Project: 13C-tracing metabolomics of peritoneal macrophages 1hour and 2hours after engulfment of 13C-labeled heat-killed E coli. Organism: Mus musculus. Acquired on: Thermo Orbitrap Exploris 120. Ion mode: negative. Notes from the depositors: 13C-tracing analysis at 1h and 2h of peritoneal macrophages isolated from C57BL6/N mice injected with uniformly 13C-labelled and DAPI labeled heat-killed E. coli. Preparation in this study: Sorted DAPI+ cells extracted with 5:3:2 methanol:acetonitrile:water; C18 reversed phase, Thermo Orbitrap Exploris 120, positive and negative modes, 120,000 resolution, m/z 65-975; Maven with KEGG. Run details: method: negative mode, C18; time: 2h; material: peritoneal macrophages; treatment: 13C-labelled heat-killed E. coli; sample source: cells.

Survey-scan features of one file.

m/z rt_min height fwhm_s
243.966 0.61 6.5e5 1
189.088 0.61 5.2e5 1
74.025 0.61 4.4e5 2
259.130 0.61 4.2e5 1
150.079 0.61 3.9e5 1
159.078 0.61 2.7e5 1
241.094 0.61 1.8e5 1
91.050 0.61 1.7e5 1
232.130 0.61 1.5e5 1
328.059 0.61 1.4e5 3
130.051 0.61 1.4e5 1
202.120 0.61 1.2e5 3
377.086 0.61 1.1e5 4
302.101 0.61 1.1e5 1
189.004 0.61 1.0e5 2
72.009 0.61 8.6e4 2
273.157 0.61 8.4e4 1
118.051 0.61 6.2e5 2
346.056 0.61 4.8e5 1
297.047 0.61 3.6e5 1
203.020 0.61 3.5e5 1
161.994 0.61 1.4e5 1
96.922 0.61 1.1e5 1
122.064 0.61 1.1e5 1
216.135 0.61 1.1e5 2
217.048 0.61 6.6e5 1
164.957 0.61 4.7e5 3
417.155 0.61 4.5e5 1
191.995 0.61 3.6e5 1
186.038 0.61 3.3e5 2
213.049 0.61 3.2e5 2
156.028 0.61 1.9e5 2
131.035 0.61 1.6e5 2
244.898 0.61 1.5e5 1
115.040 0.61 1.4e5 26
172.023 0.61 1.3e5 2
363.038 0.61 1.2e5 1
185.076 0.61 1.2e5 1
288.014 0.61 1.0e5 1
377.054 0.61 9.7e4 1
177.969 0.61 8.1e4 2
445.042 0.61 7.6e4 2
268.105 0.61 7.0e4 1
119.035 0.62 6.5e5 1
101.024 0.62 6.3e5 2
178.973 0.62 5.5e5 3
118.970 0.62 5.2e5 2
104.954 0.62 5.2e5 2
161.046 0.62 4.8e5 1
120.012 0.62 4.4e5 1
143.035 0.62 3.1e5 1
206.010 0.62 3.0e5 2
401.098 0.62 2.9e5 1
260.976 0.62 2.3e5 2
246.960 0.62 2.1e5 2
227.065 0.62 2.1e5 2
254.926 0.62 1.8e5 7
170.043 0.62 1.8e5 2
483.101 0.62 1.5e5 1
157.012 0.62 1.4e5 4
336.948 0.62 1.4e5 2
402.938 0.62 1.4e5 2
336.930 0.62 1.4e5 2
200.054 0.62 1.4e5 2
324.922 0.62 1.3e5 2
184.960 0.62 1.3e5 1
186.939 0.62 8.7e4 2
582.939 0.62 8.3e4 2
356.001 0.62 8.2e4 3
238.932 0.62 8.2e4 3
151.118 0.62 7.4e4 6
320.971 0.62 7.0e4 4
362.982 0.62 5.9e5 1
430.969 0.62 4.9e5 2
266.963 0.62 4.8e5 2
512.972 0.62 4.4e5 1
280.979 0.62 4.4e5 2
444.985 0.62 4.2e5 1
334.951 0.62 4.0e5 2
268.942 0.62 3.7e5 5
154.062 0.62 3.6e5 2
498.957 0.62 3.4e5 2
416.953 0.62 3.3e5 2
188.000 0.62 2.9e5 1
202.016 0.62 2.9e5 1
213.086 0.62 2.8e5 6
478.975 0.62 2.8e5 2
350.945 0.62 2.7e5 2
364.961 0.62 2.6e5 2
580.960 0.62 2.5e5 2
350.963 0.62 2.5e5 2
171.028 0.62 2.3e5 4
252.947 0.62 2.2e5 2
227.101 0.62 2.0e5 2
484.941 0.62 2.0e5 2
432.948 0.62 2.0e5 2
198.050 0.62 1.6e5 1
514.951 0.62 1.5e5 2
648.947 0.62 1.4e5 1
212.065 0.62 1.4e5 1
566.944 0.62 1.3e5 2
744.965 0.62 1.3e5 1
268.960 0.62 1.3e5 2
320.935 0.62 1.3e5 3
418.933 0.62 1.2e5 2
418.950 0.62 1.2e5 2
686.924 0.62 1.0e5 1
185.043 0.62 1.0e5 2
254.944 0.62 1.0e5 2
778.957 0.62 1.0e5 2
696.953 0.62 9.9e4 2
130.062 0.62 9.5e4 1
480.954 0.62 9.5e4 5
644.960 0.62 9.3e4 2
459.095 0.62 9.0e4 2
500.936 0.62 8.8e4 2
200.973 0.62 7.2e4 1
552.929 0.62 7.1e4 2
485.003 0.63 6.3e5 1
345.016 0.63 5.6e5 5
552.991 0.63 5.2e5 1
672.992 0.63 4.5e5 1
567.006 0.63 4.2e5 1
282.958 0.63 3.9e5 2
634.994 0.63 3.9e5 1
715.038 0.63 3.7e5 1
594.975 0.63 3.7e5 1
182.043 0.63 3.4e5 1
783.026 0.63 3.1e5 1
526.988 0.63 3.0e5 1
196.059 0.63 3.0e5 1
495.006 0.63 2.9e5 1
560.978 0.63 2.9e5 2
427.019 0.63 2.8e5 2
576.973 0.63 2.8e5 2
769.010 0.63 2.7e5 1
662.963 0.63 2.4e5 1
642.981 0.63 2.3e5 1
649.010 0.63 2.3e5 1
676.979 0.63 2.2e5 1
628.965 0.63 2.1e5 2
754.994 0.63 2.1e5 1
364.979 0.63 2.0e5 2
446.964 0.63 2.0e5 2
716.997 0.63 2.0e5 1
606.963 0.63 1.9e5 2
574.993 0.63 1.9e5 1
432.966 0.63 1.9e5 1
724.984 0.63 1.9e5 1
658.976 0.63 1.8e5 1
492.991 0.63 1.8e5 1
446.981 0.63 1.8e5 1
608.991 0.63 1.8e5 1
410.987 0.63 1.7e5 2
792.972 0.63 1.6e5 1
688.965 0.63 1.6e5 1
509.022 0.63 1.5e5 1
282.976 0.63 1.5e5 2
198.976 0.63 1.4e5 2
656.997 0.63 1.3e5 1
784.985 0.63 1.3e5 1
514.969 0.63 1.2e5 1
500.954 0.63 1.2e5 2
528.946 0.63 1.1e5 1
341.109 0.63 1.1e5 2
160.082 0.63 1.1e5 4
377.092 0.63 1.1e5 1
200.955 0.63 1.0e5 4
446.943 0.63 1.0e5 1
740.979 0.63 1.0e5 2
236.065 0.63 9.8e4 2
690.994 0.63 9.1e4 1
730.950 0.63 8.7e4 1
596.954 0.63 7.3e4 1
320.997 0.63 5.4e5 2
156.991 0.63 5.4e5 6
114.056 0.63 5.0e5 1
538.975 0.63 4.4e5 2
306.981 0.63 4.2e5 2
374.969 0.63 4.1e5 2
330.964 0.63 4.0e5 2
412.967 0.63 3.9e5 2
142.975 0.63 3.7e5 6
456.972 0.63 3.7e5 2
620.978 0.63 3.7e5 1
120.032 0.63 3.6e5 12
494.970 0.63 3.4e5 2
173.104 0.63 3.2e5 5
702.981 0.63 2.4e5 1
203.104 0.63 2.3e5 2
442.956 0.63 2.1e5 2
524.960 0.63 2.0e5 2
292.966 0.63 1.9e5 2
360.953 0.63 1.8e5 2
119.073 0.63 1.5e5 1
710.969 0.63 1.4e5 2
658.956 0.63 1.2e5 1
222.050 0.63 1.2e5 1
562.936 0.63 1.2e5 4
592.947 0.63 1.1e5 1
562.957 0.63 1.0e5 5
238.994 0.63 9.6e4 4
644.940 0.63 9.0e4 5
398.951 0.63 8.7e4 6
726.942 0.63 8.5e4 1
187.061 0.63 8.5e4 2
246.146 0.63 8.0e4 2
514.931 0.63 7.9e4 1
364.940 0.63 7.8e4 2
284.123 0.63 7.6e4 2
281.073 0.63 7.0e4 4
480.991 0.64 2.1e5 2
510.944 0.64 1.1e5 2
97.041 0.64 7.6e4 9
284.916 0.64 7.1e4 2
266.088 0.64 1.8e5 2
220.083 0.64 1.8e5 2
222.098 0.64 1.3e5 1
199.070 0.64 1.2e5 5
256.059 0.64 8.5e4 1
366.994 0.65 7.5e4 5
259.130 0.65 3.1e5 1
245.114 0.65 1.3e5 2
299.006 0.65 1.0e5 8
103.040 0.65 6.4e5 2
187.109 0.65 5.7e5 1
243.062 0.65 5.6e5 1
230.047 0.65 4.9e5 1
173.009 0.65 4.4e5 1
121.088 0.65 3.8e5 1
244.130 0.65 3.7e5 1
99.009 0.65 3.4e5 1
135.031 0.65 3.4e5 1
258.146 0.65 3.3e5 1
267.099 0.65 3.2e5 1
203.092 0.65 3.1e5 1
187.098 0.65 2.7e5 1
129.019 0.65 2.6e5 1
237.088 0.65 2.4e5 1
285.107 0.65 2.3e5 2
262.070 0.65 2.2e5 1
189.076 0.65 2.2e5 1
189.097 0.65 2.1e5 1
242.078 0.65 2.1e5 1
111.009 0.65 1.9e5 1
255.096 0.65 1.9e5 1
308.125 0.65 1.9e5 1
85.029 0.65 1.8e5 1
244.167 0.65 1.7e5 1
219.015 0.65 1.6e5 1
307.112 0.65 1.6e5 1
299.123 0.65 1.6e5 1
241.081 0.65 1.6e5 2
280.078 0.65 1.3e5 2
266.062 0.65 1.2e5 2
142.999 0.65 1.2e5 1
137.036 0.65 1.2e5 1
281.114 0.65 9.2e4 1
205.035 0.65 8.4e4 3
430.068 0.65 7.0e4 3
334.050 0.65 6.9e4 2
231.135 0.66 4.0e5 1
248.054 0.66 2.7e5 1
251.104 0.66 1.7e5 1
239.077 0.66 1.7e5 3
131.083 0.66 1.6e5 7
215.092 0.66 1.5e5 1
335.061 0.66 1.4e5 1
362.081 0.66 1.3e5 2
269.112 0.66 1.1e5 2
185.082 0.66 1.1e5 1
143.071 0.66 8.8e4 2
204.095 0.66 8.4e4 3
586.918 0.66 8.4e4 5
180.973 0.66 2.3e5 6
136.107 0.66 1.4e5 4
158.939 0.66 1.4e5 3
121.030 0.66 1.1e5 10
348.065 0.67 1.1e5 3
294.094 0.67 1.0e5 2
682.937 0.67 9.1e4 3
131.944 0.67 7.9e4 4
444.084 0.67 7.3e4 3
312.095 0.67 7.2e4 2
212.090 0.67 5.1e5 3
115.921 0.67 4.7e5 5
413.003 0.67 3.7e5 5
263.013 0.67 3.1e5 6
248.960 0.67 2.4e5 6
370.956 0.67 1.1e5 4
576.952 0.67 1.1e5 4
316.948 0.67 8.4e4 3
548.921 0.67 8.4e4 5
592.947 0.67 7.7e4 2
480.933 0.67 7.7e4 5
322.914 0.67 7.0e4 5
126.965 0.68 4.5e5 1
248.997 0.68 3.7e5 6
398.988 0.68 3.4e5 6
614.950 0.68 1.5e5 3
496.964 0.68 7.3e4 5
331.000 0.68 6.1e5 6
546.962 0.68 2.2e5 3
141.021 0.68 1.9e5 3
532.947 0.68 1.7e5 5
450.944 0.68 1.7e5 4
346.974 0.68 1.3e5 4
414.961 0.68 1.1e5 3
328.984 0.68 9.1e4 4
332.958 0.68 7.7e4 6
181.009 0.69 4.9e5 7
396.972 0.69 2.5e5 4
246.981 0.69 1.4e5 5
147.959 0.69 1.0e5 79
510.980 0.69 8.0e4 4
101.934 0.69 7.3e4 5
99.007 0.69 6.6e5 2
316.984 0.69 4.6e5 5
181.072 0.69 4.2e5 2
464.959 0.69 1.9e5 6
384.972 0.69 1.8e5 4
466.975 0.69 1.4e5 3
518.931 0.69 1.2e5 4
128.959 0.69 1.2e5 6
600.934 0.69 1.1e5 3
616.908 0.69 7.8e4 4
382.956 0.70 2.7e5 4
302.969 0.70 2.3e5 5
234.981 0.70 1.9e5 5
80.002 0.70 1.1e5 33
99.009 0.70 1.1e5 1
436.928 0.70 1.1e5 5
354.925 0.70 7.4e4 5
314.969 0.71 1.8e5 4
368.940 0.71 1.6e5 4
300.953 0.71 1.6e5 5
452.960 0.71 7.0e4 4
84.991 0.71 5.3e5 7
220.966 0.71 8.8e4 6
288.953 0.71 8.3e4 4
340.945 0.71 7.6e4 2
78.919 0.72 4.2e5 10
166.994 0.72 4.2e5 8
232.966 0.72 2.8e5 4
218.950 0.72 2.2e5 4
286.937 0.72 9.8e4 4
160.936 0.72 2.8e5 1
190.955 0.72 1.1e5 4
284.991 0.72 9.8e4 8
272.958 0.72 8.6e4 3
408.933 0.72 7.7e4 4
152.978 0.73 1.7e5 6
132.923 0.73 1.1e5 30
258.942 0.73 8.3e4 2
117.929 0.73 1.9e5 1
188.972 0.73 1.6e5 4
160.936 0.74 5.6e5 1
120.032 0.74 2.8e5 1
159.939 0.74 1.5e5 2
94.981 0.74 1.1e5 53
226.996 0.74 1.1e5 2
204.971 0.74 8.3e4 5
238.913 0.74 7.6e4 3
290.945 0.74 7.5e4 2
114.934 0.74 1.0e5 11
96.970 0.75 6.0e5 8
202.987 0.75 4.1e5 6
134.895 0.75 3.1e5 1
195.906 0.75 1.3e5 8
187.010 0.76 1.4e5 14
201.026 0.77 1.3e5 6
202.987 0.78 4.1e5 9
217.003 0.78 4.8e5 25
143.916 0.78 1.2e5 3
117.929 0.79 2.2e5 2
188.972 0.79 2.1e5 6
174.992 0.79 8.6e4 46
126.965 0.80 4.3e5 4
160.977 0.82 7.7e4 28
84.991 0.83 1.0e5 1
177.968 0.83 1.1e5 9
127.001 0.85 4.6e5 1
126.965 0.86 4.4e5 4
80.917 0.86 3.7e5 9
188.972 0.86 1.8e5 6
68.014 0.86 1.2e5 2
84.991 0.86 9.3e4 4
134.895 0.87 4.1e5 1
68.014 0.87 1.4e5 5
135.895 0.87 7.0e4 57
134.895 0.88 6.2e5 1
83.025 0.88 2.8e5 6
156.895 0.88 1.1e5 3
160.038 0.88 7.8e4 4
164.896 0.88 7.8e4 3
83.025 0.89 2.4e5 2
177.968 0.90 1.2e5 4
141.017 0.91 5.5e5 2
120.032 0.91 2.7e5 12
117.929 0.91 2.1e5 4
